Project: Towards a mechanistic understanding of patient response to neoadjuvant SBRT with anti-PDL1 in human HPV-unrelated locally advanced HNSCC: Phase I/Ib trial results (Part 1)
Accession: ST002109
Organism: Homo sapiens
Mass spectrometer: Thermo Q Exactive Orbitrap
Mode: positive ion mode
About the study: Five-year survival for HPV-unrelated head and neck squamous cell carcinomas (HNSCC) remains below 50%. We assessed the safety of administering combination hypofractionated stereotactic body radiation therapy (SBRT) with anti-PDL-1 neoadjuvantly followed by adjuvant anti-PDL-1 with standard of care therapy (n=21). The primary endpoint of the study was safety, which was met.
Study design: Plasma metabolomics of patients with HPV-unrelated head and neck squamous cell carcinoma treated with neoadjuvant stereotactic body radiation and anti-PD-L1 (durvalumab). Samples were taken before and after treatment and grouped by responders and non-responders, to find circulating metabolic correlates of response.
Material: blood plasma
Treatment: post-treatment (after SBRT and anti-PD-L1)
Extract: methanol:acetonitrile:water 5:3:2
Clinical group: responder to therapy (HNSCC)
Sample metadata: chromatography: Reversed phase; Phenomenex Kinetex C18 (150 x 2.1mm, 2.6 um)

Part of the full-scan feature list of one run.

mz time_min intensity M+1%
129.055 3.70 3.3e4 -
429.089 3.70 1.6e4 -
138.055 3.70 1.6e4 -
82.639 3.71 3.8e4 -
83.487 3.71 3.5e4 -
322.077 3.71 2.6e4 -
464.131 3.71 2.6e4 -
70.041 3.71 2.4e4 -
299.258 3.71 2.0e4 -
374.099 3.71 1.9e4 -
148.051 3.71 1.9e4 -
465.128 3.71 1.8e4 -
356.070 3.71 1.4e4 -
702.213 3.72 4.6e4 -
118.065 3.72 3.1e4 -
170.096 3.72 1.6e4 -
151.087 3.72 1.5e4 -
703.214 3.72 3.4e4 60
166.134 3.72 1.9e4 -
80.949 3.73 1.8e5 -
121.975 3.73 2.4e4 -
240.232 3.73 2.2e4 -
70.049 3.73 1.7e4 -
310.310 3.74 4.0e4 -
338.341 3.74 3.7e4 -
668.619 3.74 3.3e4 -
555.176 3.74 2.5e4 -
862.509 3.74 1.6e4 -
173.078 3.74 2.9e4 -
281.165 3.74 2.1e4 -
268.263 3.74 2.1e4 -
226.216 3.75 1.6e4 -
840.525 3.77 2.9e4 -
236.998 3.77 2.3e4 -
559.131 3.77 9.9e3 -
216.923 3.78 8.1e4 -
771.571 3.78 3.3e4 -
797.586 3.78 1.9e4 -
783.068 3.78 1.8e4 -
226.951 3.78 1.9e5 -
158.964 3.78 1.5e5 -
88.113 3.79 3.1e5 -
89.069 3.79 2.8e5 -
804.551 3.79 2.4e5 48
780.553 3.79 2.1e5 41
116.082 3.79 1.8e5 -
806.568 3.79 1.5e5 -
768.551 3.79 1.5e5 40
756.552 3.79 1.3e5 -
173.067 3.79 1.2e5 -
247.166 3.79 1.0e5 -
789.615 3.79 8.9e4 -
725.556 3.79 8.9e4 -
217.105 3.79 7.2e4 -
720.553 3.79 3.2e5 -
808.583 3.79 3.1e5 56
103.956 3.79 2.9e5 -
89.009 3.79 2.7e5 -
772.584 3.79 2.7e5 -
192.062 3.79 2.7e5 -
97.969 3.79 2.3e5 -
200.996 3.79 2.3e5 -
354.932 3.79 2.1e5 -
203.022 3.79 2.0e5 -
104.031 3.79 2.0e5 -
128.951 3.79 1.8e5 -
122.097 3.79 1.7e5 -
399.767 3.79 1.6e5 -
142.991 3.79 1.5e5 -
86.097 3.79 1.4e5 -
153.033 3.79 1.4e5 -
400.748 3.79 1.3e5 -
105.954 3.79 1.2e5 -
204.020 3.79 1.1e5 -
546.353 3.79 9.6e4 -
100.113 3.79 9.3e4 -
341.923 3.79 9.2e4 -
156.042 3.79 7.3e4 -
798.537 3.79 6.8e4 -
169.046 3.79 5.5e4 -
97.992 3.80 3.2e5 -
143.981 3.80 3.1e5 -
132.032 3.80 3.1e5 -
774.599 3.80 3.0e5 47
88.510 3.80 3.0e5 -
73.533 3.80 3.0e5 -
140.986 3.80 2.9e5 -
112.518 3.80 2.8e5 -
224.988 3.80 2.8e5 -
94.547 3.80 2.7e5 -
99.513 3.80 2.6e5 -
418.748 3.80 2.6e5 69
208.015 3.80 2.6e5 -
180.044 3.80 2.4e5 -
131.035 3.80 2.4e5 -
90.009 3.80 2.3e5 -
134.530 3.80 2.3e5 -
117.028 3.80 2.2e5 -
69.995 3.80 2.1e5 -
310.162 3.80 2.1e5 -
